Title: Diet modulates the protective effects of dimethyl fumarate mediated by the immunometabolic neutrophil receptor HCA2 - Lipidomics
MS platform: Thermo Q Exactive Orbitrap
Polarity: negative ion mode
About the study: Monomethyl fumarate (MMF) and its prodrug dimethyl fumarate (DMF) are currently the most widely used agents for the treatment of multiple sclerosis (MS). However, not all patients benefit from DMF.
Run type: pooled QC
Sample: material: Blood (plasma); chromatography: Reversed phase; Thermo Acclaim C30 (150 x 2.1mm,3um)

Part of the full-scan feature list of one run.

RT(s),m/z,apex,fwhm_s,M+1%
964,1389.578,2.7e5,14,68
964,1457.565,1.9e5,17,69
964,868.691,1.6e5,12,64
964,1063.656,1.5e5,14,47
964,1127.585,1.3e5,14,48
964,1199.632,1.2e5,12,73
964,903.638,1.2e5,12,62
964,1335.606,1.2e5,14,54
964,1131.643,1.2e5,15,67
964,1039.613,1.2e5,14,52
964,606.585,1.1e5,14,44
964,1267.619,1.1e5,15,49
964,995.667,1.1e5,14,57
964,1107.601,1.1e5,15,62
964,1593.540,9.9e4,12,58
964,862.669,8.9e4,14,51
964,896.678,8.6e4,24,57
964,1646.356,8.3e4,11,98
964,1202.604,8.2e4,14,57
964,928.684,8.2e4,14,28
964,1311.561,8.1e4,14,64
964,1714.342,8.1e4,11,101
964,836.654,8.0e4,14,63
964,1469.369,8.0e4,7,139
964,1134.618,7.2e4,15,68
964,998.644,7.2e4,14,51
964,1270.589,6.7e4,12,58
964,1782.328,6.6e4,11,128
964,1539.571,6.4e4,14,67
964,1338.578,5.8e4,14,66
964,1447.537,5.8e4,14,64
964,1986.287,5.6e4,9,101
964,889.707,5.4e4,12,-
964,1515.260,4.6e4,9,-
964,2054.269,4.5e4,10,115
964,846.597,4.1e4,9,-
964,817.680,4.1e4,12,-
964,1209.590,3.6e4,11,-
964,1487.356,3.5e4,7,118
964,1247.583,3.5e4,14,-
965,866.631,2.0e5,11,46
965,830.597,1.3e5,60,-
965,991.610,1.2e5,15,55
965,1059.597,1.1e5,15,58
965,1175.587,1.0e5,14,60
965,1195.571,9.7e4,15,66
965,1263.558,7.8e4,15,67
965,728.562,7.6e4,10,52
965,694.637,7.2e4,14,38
965,1379.549,7.1e4,15,63
965,1331.545,6.2e4,17,80
965,744.558,5.4e4,11,-
965,1515.524,4.8e4,15,77
965,510.883,4.6e4,84,-
965,2122.259,4.2e4,7,122
965,740.644,3.9e4,10,-
965,1675.547,3.5e4,13,-
965,589.903,3.4e4,80,-
967,541.465,6.5e4,15,41
967,1013.594,6.3e4,22,56
967,1005.625,5.6e4,19,40
967,1399.534,5.1e4,15,72
967,1467.521,4.4e4,15,52
967,1345.564,3.7e4,15,-
967,1413.548,3.6e4,16,-
971,668.623,8.5e4,13,-
971,714.628,3.9e4,11,-
973,920.678,5.7e4,25,75
974,808.627,5.7e5,10,56
974,876.615,1.2e5,10,67
974,944.603,6.6e4,10,82
974,1012.591,5.0e4,10,-
974,1080.577,4.7e4,10,95
974,730.579,3.4e4,12,-
977,910.665,6.1e5,11,54
977,832.652,5.4e5,11,51
977,859.664,4.6e5,9,52
977,978.653,1.7e5,11,61
977,886.704,9.6e4,11,46
977,856.693,9.4e4,10,-
977,896.599,7.3e4,10,46
977,964.585,7.1e4,10,53
977,1046.641,5.8e4,11,-
977,1090.855,4.9e4,10,80
977,1100.558,4.7e4,10,41
977,668.580,3.6e4,8,-
977,770.610,3.5e4,10,-
977,1032.572,3.5e4,10,-
977,731.563,3.3e4,9,-
978,828.698,4.9e5,10,53
978,756.596,3.2e5,13,50
978,782.612,2.2e5,12,46
978,942.691,2.0e5,8,61
978,678.608,1.6e5,10,46
978,693.550,1.4e5,10,47
978,864.676,1.3e5,10,57
978,632.602,9.6e4,10,46
978,891.694,7.9e4,10,-
978,824.584,7.6e4,13,45
978,1010.679,6.1e4,10,-
978,924.676,6.1e4,14,-
978,695.599,5.0e4,10,-
978,850.599,5.0e4,12,50
978,960.565,4.4e4,12,-
978,900.612,4.3e4,16,54
978,673.878,4.3e4,61,-
978,894.664,4.2e4,27,57
978,537.902,4.1e4,82,-
978,605.890,4.0e4,82,-
978,1056.746,3.9e4,10,53
978,918.811,3.7e4,28,-
981,942.855,5.4e4,30,-
981,996.827,5.3e4,27,-
981,782.836,4.9e4,27,-
981,1064.816,3.8e4,25,-
981,462.880,3.4e4,86,-
983,928.840,7.1e4,28,-
983,714.847,6.4e4,40,-
983,646.859,5.9e4,85,-
983,874.868,5.7e4,31,-
983,1510.944,4.3e4,11,92
983,466.940,4.2e4,86,-
983,850.824,4.0e4,27,-
983,938.797,3.8e4,25,-
983,1010.844,3.6e4,27,-
985,922.696,1.3e5,23,59
987,791.585,4.0e4,7,-
989,806.612,3.0e5,11,53
989,723.598,8.7e4,9,51
989,874.600,6.7e4,11,49
991,732.595,9.3e4,13,41
991,1018.746,7.1e4,11,60
991,820.649,5.9e4,23,-
991,678.643,5.1e4,13,-
991,682.640,4.6e4,13,-
991,654.607,3.6e4,14,-
992,834.643,1.7e5,13,-
992,706.638,1.1e5,10,59
992,1163.754,5.2e4,19,88
992,769.649,4.3e4,10,58
992,676.799,4.1e4,113,-
994,791.540,3.2e5,10,55
994,781.511,2.0e5,10,49
994,808.522,1.6e5,10,43
994,885.710,1.5e5,18,69
994,736.649,1.4e5,10,49
994,774.529,1.2e5,10,48
994,894.586,9.5e4,10,53
994,940.800,9.1e4,10,68
994,774.561,7.4e4,10,54
994,962.573,6.0e4,10,70
994,812.516,5.8e4,10,41
994,728.541,5.6e4,10,-
994,1340.244,5.4e4,7,-
994,1330.214,4.7e4,7,89
994,902.630,4.3e4,15,-
994,953.699,3.8e4,12,-
994,541.464,3.8e4,9,-
994,1234.523,3.7e4,8,-
994,1166.536,3.6e4,8,-
996,826.680,2.7e5,10,55
996,872.685,2.3e5,13,-
996,826.598,2.0e5,10,49
996,729.547,9.3e4,18,-
996,900.671,8.0e4,16,42
996,940.674,7.4e4,10,41
996,848.701,6.3e4,10,-
996,1030.561,5.6e4,10,66
996,1098.547,4.2e4,10,-
998,726.565,8.9e4,7,-
998,870.808,3.4e4,33,-
1000,676.398,9.8e4,47,48
1001,688.603,4.1e5,12,47
1001,715.623,2.7e5,12,45
1001,896.678,2.2e5,19,69
1001,782.608,1.2e5,12,-
1001,1545.387,6.9e4,9,-
1001,1547.385,4.9e4,9,78
1001,962.689,4.4e4,11,-
1004,808.624,4.5e5,12,60
1004,765.522,2.2e5,12,42
1004,755.494,1.2e5,12,62
1004,876.612,1.1e5,15,-
1004,914.691,8.1e4,15,66
1004,648.367,7.8e4,55,-
1004,784.502,7.2e4,12,-
1004,408.907,5.6e4,124,-
1004,882.706,4.4e4,12,-
1004,608.811,3.9e4,111,-
1004,966.678,3.7e4,14,-
1004,336.859,3.7e4,17,-
1007,1005.623,4.0e5,13,46
1007,1471.580,2.9e5,17,59
1007,1742.370,2.7e5,11,92
1007,873.711,2.7e5,12,53
1007,941.698,2.5e5,15,63
1007,1878.344,2.4e5,9,116
1007,1145.658,2.2e5,13,56
1007,1213.646,2.1e5,15,52
1007,985.639,2.1e5,15,53
1007,1121.613,2.0e5,15,52
1007,2014.317,1.9e5,16,95
1007,1077.671,1.8e5,15,60
1007,1349.620,1.8e5,15,50
1007,876.681,1.6e5,17,56
1007,1189.601,1.6e5,17,57
1007,1080.642,1.6e5,15,51
1007,1027.605,1.4e5,15,68
1007,1345.557,1.3e5,15,73
1007,850.667,1.3e5,20,-
1007,859.623,1.3e5,11,-
1007,1019.639,1.2e5,15,-
1007,914.782,1.2e5,10,58
1007,1257.587,1.2e5,17,75
1007,658.394,1.1e5,22,38
1007,1012.658,1.1e5,17,41
1007,851.664,1.1e5,15,53
1007,1413.545,1.0e5,17,62
1007,1095.591,1.0e5,15,-
1007,1393.563,1.0e5,18,61
1007,1216.617,1.0e5,15,57
1007,862.657,8.6e4,24,67
1007,680.620,8.5e4,14,-
1007,1291.586,8.2e4,15,51
1007,1353.594,7.8e4,17,-
1007,1461.550,7.5e4,17,60
1007,734.593,7.1e4,12,-
1007,1155.613,7.0e4,11,-
1007,1481.537,6.7e4,18,91
1007,2165.307,6.5e4,9,-
1007,472.835,6.2e4,66,-
1007,989.650,5.9e4,11,-
1007,1175.668,5.8e4,14,-
1007,1039.693,5.8e4,11,-
1007,1488.569,5.7e4,18,-
1007,1125.622,5.4e4,15,-
1007,1597.525,5.3e4,18,-
1007,1621.567,5.3e4,21,-
1007,859.581,5.1e4,13,-
1007,486.851,4.4e4,52,-
1007,1531.536,4.3e4,17,-
1007,1311.641,4.1e4,14,-
1007,700.442,3.9e4,19,-
1007,742.490,3.8e4,33,-
1007,1329.585,3.6e4,9,-
1007,554.839,3.6e4,59,-
1010,1267.615,6.0e5,17,64
1010,1335.603,4.9e5,17,62
1010,1403.591,3.9e5,17,56
1010,1674.385,2.8e5,13,120
1010,1141.598,2.8e5,15,53
1010,1073.610,2.7e5,15,62
1010,1810.355,2.4e5,11,115
1010,1209.584,2.1e5,15,58
1010,1946.330,2.0e5,9,102
1010,1277.570,2.0e5,13,45
1010,1539.567,1.9e5,18,68
1010,917.651,1.9e5,17,65
1010,1053.626,1.9e5,17,62
1010,1281.632,1.8e5,15,73
1010,2082.304,1.6e5,11,91
1010,1009.683,1.5e5,15,73
1010,1607.556,1.4e5,17,63
1010,708.652,1.4e5,13,59
1010,944.669,1.2e5,15,59
1010,394.891,1.2e5,115,-
1010,686.427,1.2e5,34,-
1010,2150.284,1.1e5,11,128
1010,1417.610,1.1e5,18,83
1010,1325.576,1.1e5,18,75
1010,959.615,1.0e5,15,-
1010,1284.602,1.0e5,17,42
1010,1189.766,9.5e4,18,-
1010,2218.278,9.5e4,11,122
1010,903.720,9.3e4,15,55
1010,1553.584,8.9e4,18,62
1010,1163.579,7.9e4,15,55
1010,754.657,7.8e4,15,-
1010,1223.600,7.2e4,16,-
1010,1529.536,6.8e4,18,-
1010,1420.577,6.4e4,17,48
1010,1193.611,6.3e4,11,-
1010,1107.681,6.1e4,14,-
1010,1549.519,5.9e4,15,-
1010,867.659,5.9e4,11,-
1010,800.617,5.7e4,13,-
1010,1231.567,5.6e4,17,-
1010,1087.624,5.2e4,16,-
1010,1057.636,4.7e4,13,-
1010,971.707,4.4e4,11,-
1010,1435.526,4.0e4,12,-
1010,1465.552,3.8e4,15,-
1010,672.411,3.6e4,21,-
1012,728.642,1.4e5,8,52
1012,1148.628,1.2e5,15,58
1012,1485.597,1.0e5,20,87
1012,714.457,7.1e4,32,-
1012,1359.574,6.5e4,17,69
1012,650.610,5.8e4,11,-
1012,1299.552,4.9e4,14,-
1012,1427.561,4.7e4,18,-
1012,1004.620,4.7e4,11,-
1012,409.312,3.7e4,28,-
1013,682.637,3.2e5,11,43
1013,1352.592,7.5e4,17,-
1013,771.641,6.7e4,10,-
1013,996.744,6.1e4,10,83
1013,778.577,5.9e4,11,65
1013,718.613,4.9e4,8,-
1013,540.823,4.9e4,53,-
1013,1008.742,4.5e4,22,-
1015,888.671,1.6e5,23,49
1015,1671.381,1.1e5,6,61
1015,1675.545,8.3e4,21,50
1015,1739.366,6.4e4,6,79
1015,1807.353,5.6e4,8,103
1015,842.630,4.3e4,11,-
1015,1530.538,3.8e4,11,-
1015,495.479,3.4e4,28,-
1017,992.666,3.5e5,9,60
1017,900.717,2.1e5,9,51
1017,870.705,1.7e5,8,54
1017,910.610,1.5e5,9,73
1017,978.597,1.4e5,9,71
1017,1104.868,1.3e5,8,58
1017,1060.651,1.2e5,9,64
1017,974.589,8.0e4,7,-
1017,1114.573,7.9e4,9,-
1017,972.589,5.9e4,7,-
1017,1875.340,5.7e4,6,100
1017,1046.586,5.5e4,9,87
1017,938.630,5.5e4,8,60
1017,1190.770,5.3e4,25,-
1017,1944.330,4.9e4,7,-
1017,1196.630,4.7e4,7,54
1017,878.672,4.6e4,10,-
1017,857.779,4.0e4,7,-
1017,956.613,3.8e4,11,-
1017,509.496,3.8e4,129,-
1018,784.624,2.7e5,9,49
1018,1182.558,5.7e4,9,58
1018,1128.640,5.5e4,8,-
1018,889.719,4.9e4,9,-
1018,852.613,4.8e4,11,50
1020,984.744,6.5e4,12,-
1020,1171.784,6.5e4,13,-
1020,888.716,4.6e4,23,-
1020,1092.589,3.8e4,9,-
1020,914.648,3.8e4,12,-
1020,933.716,3.7e4,8,-
1021,692.622,4.9e5,10,53
1021,648.632,4.3e5,9,47
1021,646.616,2.9e5,10,52
1021,711.628,2.5e5,9,49
1021,709.613,1.7e5,11,40
1021,682.594,1.6e5,11,-
1021,686.607,8.1e4,9,41
1021,744.786,3.6e4,14,-
1021,730.580,3.4e4,8,-
1022,938.691,2.3e5,20,63
1022,684.611,2.2e5,9,-
1024,1006.679,5.5e4,17,70
1026,976.739,4.7e4,10,65
1028,780.596,9.7e4,12,49
1028,998.764,6.2e4,8,62
1029,692.660,4.3e4,10,40
1029,1147.784,4.1e4,13,77
1031,658.595,2.5e5,10,42
1031,1002.758,3.5e4,13,-
1032,622.618,4.4e5,10,43
1032,685.614,2.8e5,10,47
1032,706.640,1.5e5,9,50
1032,810.643,7.6e4,11,58
1032,660.634,7.2e4,9,57
1032,723.630,5.3e4,9,42
1032,696.611,4.9e4,10,-
1034,844.648,5.4e4,19,43
1039,982.677,6.1e4,17,58
1039,777.643,4.3e4,8,-
1039,1050.666,3.7e4,18,69
1040,984.746,3.0e5,11,62
1040,914.690,3.0e5,17,60
1040,555.480,1.7e5,8,40
1040,1052.734,5.3e4,13,81
1040,828.546,4.8e4,10,57
1040,756.594,4.3e4,11,47
1042,729.639,5.3e5,11,49
1042,677.553,3.6e5,10,50
1042,858.710,7.7e4,8,-
1042,756.675,7.7e4,11,41
1042,769.510,6.9e4,10,63
1042,857.682,4.9e4,34,-
1042,794.555,4.8e4,11,-
1042,726.664,4.5e4,11,50
1042,960.830,4.2e4,8,67
1042,978.758,3.4e4,14,84
1044,780.636,8.8e4,11,65
1044,779.539,8.6e4,10,62
1044,762.529,6.9e4,12,67
1044,762.561,4.1e4,10,-
